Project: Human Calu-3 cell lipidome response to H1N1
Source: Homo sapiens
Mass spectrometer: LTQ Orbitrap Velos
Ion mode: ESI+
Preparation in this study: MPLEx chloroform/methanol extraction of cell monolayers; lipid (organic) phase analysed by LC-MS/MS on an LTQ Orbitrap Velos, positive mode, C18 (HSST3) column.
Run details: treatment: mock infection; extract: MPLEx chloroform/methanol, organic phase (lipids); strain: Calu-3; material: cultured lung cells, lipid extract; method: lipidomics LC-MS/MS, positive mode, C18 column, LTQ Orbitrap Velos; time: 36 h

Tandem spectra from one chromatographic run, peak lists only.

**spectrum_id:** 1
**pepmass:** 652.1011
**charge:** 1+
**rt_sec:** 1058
"#","m/e","I"
"1","143.008","32"
"2","170.943","102"
"3","595.238","43"
"4","596.251","95"
"5","597.140","38"
"6","634.977","999"

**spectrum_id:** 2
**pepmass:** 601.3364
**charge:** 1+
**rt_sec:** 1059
"#","m/e","I"
"1","187.109","94"
"2","237.876","105"
"3","302.007","93"
"4","347.951","95"
"5","393.464","188"
"6","443.328","102"
"7","448.717","210"
"8","480.196","214"
"9","493.250","99"
"10","507.342","114"
"11","516.463","189"
"12","519.146","114"
"13","540.174","175"
"14","544.719","196"
"15","557.316","198"
"16","558.433","188"
"17","570.356","93"
"18","571.101","186"
"19","573.036","999"
"20","574.132","164"
"21","583.497","165"
"22","584.407","403"

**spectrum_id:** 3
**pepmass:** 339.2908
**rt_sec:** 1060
"#","m/e","I"
"1","81.085","90"
"2","95.096","123"
"3","97.120","71"
"4","107.078","34"
"5","109.105","100"
"6","121.081","143"
"7","123.157","65"
"8","135.135","179"
"9","137.152","43"
"10","139.154","53"
"11","149.135","144"
"12","151.180","81"
"13","153.100","38"
"14","163.169","105"
"15","165.145","72"
"16","167.150","44"
"17","177.221","54"
"18","191.196","60"
"19","205.200","45"
"20","247.205","517"
"21","265.238","999"
"22","321.270","65"

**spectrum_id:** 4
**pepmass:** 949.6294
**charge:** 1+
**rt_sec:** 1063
"#","m/e","I"
"1","283.163","130"
"2","329.101","134"
"3","461.284","132"
"4","607.310","139"
"5","665.819","142"
"6","694.246","131"
"7","721.259","187"
"8","722.382","191"
"9","728.320","130"
"10","734.716","150"
"11","829.457","193"
"12","846.426","177"
"13","851.852","127"
"14","859.082","156"
"15","888.645","173"
"16","890.499","158"
"17","891.522","346"
"18","893.179","291"
"19","898.524","184"
"20","917.256","124"
"21","922.843","260"
"22","931.284","999"

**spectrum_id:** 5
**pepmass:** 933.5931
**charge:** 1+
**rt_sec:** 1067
"#","m/e","I"
"1","273.151","49"
"2","299.147","35"
"3","314.244","43"
"4","339.352","817"
"5","436.370","78"
"6","454.322","792"
"7","480.259","999"
"8","562.024","47"
"9","633.199","48"
"10","677.208","35"
"11","683.358","47"
"12","838.860","35"
"13","871.865","88"
"14","873.615","80"
"15","874.760","87"
"16","875.654","75"
"17","889.634","35"
"18","898.559","38"
"19","901.536","50"
"20","903.512","60"
"21","908.992","34"
"22","915.556","195"

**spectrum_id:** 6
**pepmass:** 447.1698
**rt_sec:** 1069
"#","m/e","I"
"1","247.219","30"
"2","258.992","56"
"3","279.193","34"
"4","333.196","32"
"5","335.002","109"
"6","391.090","999"
"7","429.386","149"
"8","430.237","46"
"9","431.148","143"

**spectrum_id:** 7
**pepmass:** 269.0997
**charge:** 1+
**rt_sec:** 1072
"#","m/e","I"
"1","111.105","36"
"2","131.055","33"
"3","163.208","41"
"4","165.123","78"
"5","185.218","74"
"6","191.135","47"
"7","195.249","81"
"8","199.149","36"
"9","209.155","103"
"10","210.155","107"
"11","213.157","203"
"12","225.186","38"
"13","233.237","339"
"14","251.287","999"
"15","252.170","128"

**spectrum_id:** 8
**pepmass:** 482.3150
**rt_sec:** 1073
"#","m/e","I"
"1","184.117","47"
"2","252.242","32"
"3","253.186","152"
"4","254.212","47"
"5","329.273","108"
"6","339.270","257"
"7","340.233","253"
"8","341.260","999"
"9","464.285","248"
"10","465.222","68"
"11","465.859","35"
"12","473.932","35"

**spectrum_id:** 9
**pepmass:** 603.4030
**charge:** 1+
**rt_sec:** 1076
"#","m/e","I"
"1","163.070","133"
"2","171.109","170"
"3","221.278","321"
"4","247.270","360"
"5","266.190","257"
"6","291.317","122"
"7","321.301","394"
"8","379.435","139"
"9","425.189","127"
"10","484.437","128"
"11","489.137","780"
"12","519.264","148"
"13","523.177","222"
"14","529.530","132"
"15","545.325","141"
"16","559.165","423"
"17","562.144","163"
"18","574.323","273"
"19","576.321","293"
"20","585.370","999"
"21","586.304","341"
"22","593.825","120"

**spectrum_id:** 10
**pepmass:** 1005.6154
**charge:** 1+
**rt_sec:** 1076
"#","m/e","I"
"1","90.866","55"
"2","92.023","59"
"3","104.107","425"
"4","184.073","603"
"5","214.175","63"
"6","257.943","53"
"7","265.773","58"
"8","275.782","72"
"9","339.289","999"
"10","382.682","59"
"11","388.656","57"
"12","392.234","58"
"13","402.129","59"
"14","496.337","93"
"15","524.272","62"
"16","655.237","72"
"17","713.110","63"
"18","777.260","60"
"19","883.466","120"
"20","896.955","70"
"21","932.407","56"
"22","998.585","66"

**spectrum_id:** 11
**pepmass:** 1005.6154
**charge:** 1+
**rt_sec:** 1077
"#","m/e","I"
"1","339.227","112"
"2","341.661","100"
"3","464.282","79"
"4","480.200","87"
"5","496.470","353"
"6","519.361","80"
"7","544.473","82"
"8","586.387","84"
"9","681.120","138"
"10","749.456","84"
"11","787.464","128"
"12","835.385","87"
"13","883.493","109"
"14","919.578","138"
"15","943.616","206"
"16","944.637","414"
"17","976.096","144"
"18","981.219","82"
"19","987.533","383"
"20","988.839","149"
"21","1002.572","84"
"22","1005.619","999"

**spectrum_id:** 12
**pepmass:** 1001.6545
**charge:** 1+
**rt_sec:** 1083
"#","m/e","I"
"1","433.363","148"
"2","476.347","656"
"3","522.438","999"
"4","548.366","685"
"5","609.489","174"
"6","631.144","150"
"7","664.350","139"
"8","673.700","194"
"9","730.333","143"
"10","751.632","192"
"11","794.502","132"
"12","835.554","343"
"13","862.653","145"
"14","890.305","140"
"15","896.706","535"
"16","914.608","985"
"17","940.283","581"
"18","958.834","337"
"19","965.129","153"
"20","983.016","435"
"21","983.795","295"
"22","992.405","196"

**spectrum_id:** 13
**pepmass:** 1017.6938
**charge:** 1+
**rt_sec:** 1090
"#","m/e","I"
"1","104.107","630"
"2","184.073","999"
"3","258.110","34"
"4","478.329","96"
"5","496.340","494"
"6","504.344","98"
"7","522.355","495"

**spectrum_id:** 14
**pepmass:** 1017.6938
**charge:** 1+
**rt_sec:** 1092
"#","m/e","I"
"1","478.428","151"
"2","494.408","38"
"3","496.326","963"
"4","497.203","49"
"5","504.392","92"
"6","510.305","52"
"7","522.389","999"
"8","523.382","35"
"9","536.425","33"
"10","599.455","391"
"11","625.457","338"
"12","958.806","32"
"13","999.807","47"

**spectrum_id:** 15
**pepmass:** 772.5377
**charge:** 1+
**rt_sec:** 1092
"#","m/e","I"
"1","104.107","999"
"2","184.073","315"
"3","221.005","52"
"4","240.100","34"
"5","434.251","73"
"6","452.261","34"
"7","459.235","42"
"8","488.298","128"
"9","504.344","61"
"10","544.323","36"

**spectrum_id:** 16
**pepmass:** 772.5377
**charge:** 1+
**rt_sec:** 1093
"#","m/e","I"
"1","184.020","999"
"2","255.108","64"
"3","431.263","110"
"4","474.117","104"
"5","487.274","158"
"6","490.137","255"
"7","513.344","230"
"8","528.192","103"
"9","544.413","877"
"10","560.270","70"
"11","632.044","109"
"12","671.302","185"
"13","677.578","95"
"14","682.101","184"
"15","713.605","101"
"16","717.542","124"
"17","727.551","63"
"18","729.351","91"
"19","742.061","118"
"20","754.570","434"
"21","755.526","114"
"22","759.286","115"

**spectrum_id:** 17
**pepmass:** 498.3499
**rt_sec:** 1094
"#","m/e","I"
"1","104.107","441"
"2","105.110","158"
"3","184.073","999"
"4","185.077","400"
"5","186.077","324"
"6","480.334","66"
"7","498.344","87"

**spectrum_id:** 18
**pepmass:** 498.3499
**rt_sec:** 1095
"#","m/e","I"
"1","184.032","374"
"2","185.083","37"
"3","196.133","71"
"4","247.154","75"
"5","320.960","110"
"6","365.199","82"
"7","385.158","187"
"8","416.060","131"
"9","427.437","127"
"10","435.223","142"
"11","440.220","38"
"12","455.795","268"
"13","462.483","49"
"14","480.439","999"
"15","481.469","238"

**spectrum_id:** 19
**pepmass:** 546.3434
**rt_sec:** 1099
"#","m/e","I"
"1","486.323","206"
"2","487.263","999"
"3","528.339","117"

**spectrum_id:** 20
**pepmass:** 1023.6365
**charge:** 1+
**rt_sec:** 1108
"#","m/e","I"
"1","104.107","999"
"2","184.073","50"
"3","339.287","36"
"4","485.263","441"
"5","544.336","183"
"6","624.294","37"

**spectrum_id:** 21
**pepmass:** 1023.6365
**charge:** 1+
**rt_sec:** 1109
"#","m/e","I"
"1","345.415","56"
"2","502.464","84"
"3","544.410","681"
"4","545.223","57"
"5","604.527","100"
"6","738.485","49"
"7","781.672","64"
"8","794.683","64"
"9","795.658","53"
"10","890.688","48"
"11","917.669","66"
"12","918.534","56"
"13","919.707","92"
"14","920.602","101"
"15","962.617","999"
"16","963.676","485"
"17","964.669","422"
"18","967.759","81"
"19","985.005","50"
"20","992.136","59"
"21","1005.405","135"
"22","1006.703","53"

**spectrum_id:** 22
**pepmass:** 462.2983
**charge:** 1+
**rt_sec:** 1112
"#","m/e","I"
"1","265.218","97"
"2","308.347","109"
"3","419.228","999"
"4","433.372","45"
"5","444.285","125"

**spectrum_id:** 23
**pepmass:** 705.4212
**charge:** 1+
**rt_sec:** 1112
"#","m/e","I"
"1","104.107","552"
"2","184.073","999"
"3","478.865","37"
"4","504.344","130"
"5","522.355","751"

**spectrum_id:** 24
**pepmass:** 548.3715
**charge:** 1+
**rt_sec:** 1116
"#","m/e","I"
"1","184.007","859"
"2","443.261","154"
"3","461.250","115"
"4","489.308","40"
"5","518.212","45"
"6","530.367","999"
"7","531.394","30"
"8","548.369","46"

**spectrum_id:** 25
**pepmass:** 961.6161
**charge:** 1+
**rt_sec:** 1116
"#","m/e","I"
"1","106.891","43"
"2","152.175","31"
"3","155.009","116"
"4","169.849","30"
"5","183.863","31"
"6","184.073","43"
"7","220.141","31"
"8","224.835","36"
"9","260.944","34"
"10","308.293","67"
"11","339.289","882"
"12","340.292","999"
"13","341.295","467"
"14","424.046","31"
"15","457.879","42"
"16","522.352","49"
"17","564.290","31"
"18","646.550","38"
"19","845.193","31"

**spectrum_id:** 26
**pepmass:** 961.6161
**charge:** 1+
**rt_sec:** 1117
"#","m/e","I"
"1","339.297","71"
"2","340.225","73"
"3","341.405","81"
"4","462.484","99"
"5","463.436","164"
"6","464.317","155"
"7","480.389","676"
"8","481.297","999"
"9","482.298","808"
"10","541.240","33"
"11","544.541","31"
"12","634.624","32"
"13","645.270","32"
"14","690.199","36"
"15","710.225","36"
"16","785.673","33"
"17","897.733","39"
"18","900.574","40"
"19","917.414","37"
"20","942.814","65"
"21","943.686","128"

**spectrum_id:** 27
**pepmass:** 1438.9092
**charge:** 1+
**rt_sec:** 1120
"#","m/e","I"
"1","480.395","350"
"2","545.238","188"
"3","741.493","160"
"4","873.942","174"
"5","917.023","207"
"6","941.175","156"
"7","959.751","999"
"8","1000.648","216"
"9","1018.695","155"
"10","1020.721","350"
"11","1097.824","147"
"12","1113.366","578"
"13","1183.539","218"
"14","1249.900","143"
"15","1320.657","221"
"16","1336.874","218"
"17","1357.904","483"
"18","1376.403","308"
"19","1377.054","161"
"20","1378.037","290"
"21","1378.758","548"
"22","1379.831","399"

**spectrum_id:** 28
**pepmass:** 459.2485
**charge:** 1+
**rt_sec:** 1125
"#","m/e","I"
"1","120.963","19"
"2","194.927","27"
"3","339.286","358"
"4","361.227","156"
"5","379.315","31"
"6","441.284","572"
"7","442.311","19"
"8","459.242","999"

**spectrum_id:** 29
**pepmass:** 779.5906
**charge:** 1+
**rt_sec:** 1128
"#","m/e","I"
"1","339.135","108"
"2","361.316","124"
"3","498.448","173"
"4","522.511","999"
"5","551.390","185"
"6","624.444","97"
"7","625.634","186"
"8","676.977","173"
"9","683.717","143"
"10","692.556","98"
"11","701.576","185"
"12","718.400","88"
"13","720.391","437"
"14","722.492","101"
"15","723.393","137"
"16","736.518","210"
"17","747.245","96"
"18","748.917","572"
"19","751.234","91"
"20","757.286","202"
"21","761.246","150"
"22","762.673","214"

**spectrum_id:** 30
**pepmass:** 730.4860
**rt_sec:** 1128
"#","m/e","I"
"1","182.006","106"
"2","184.073","410"
"3","191.143","54"
"4","220.021","42"
"5","238.032","229"
"6","339.288","31"
"7","405.189","105"
"8","423.201","44"
"9","441.223","91"
"10","446.251","430"
"11","459.236","317"
"12","502.277","999"
"13","669.433","646"
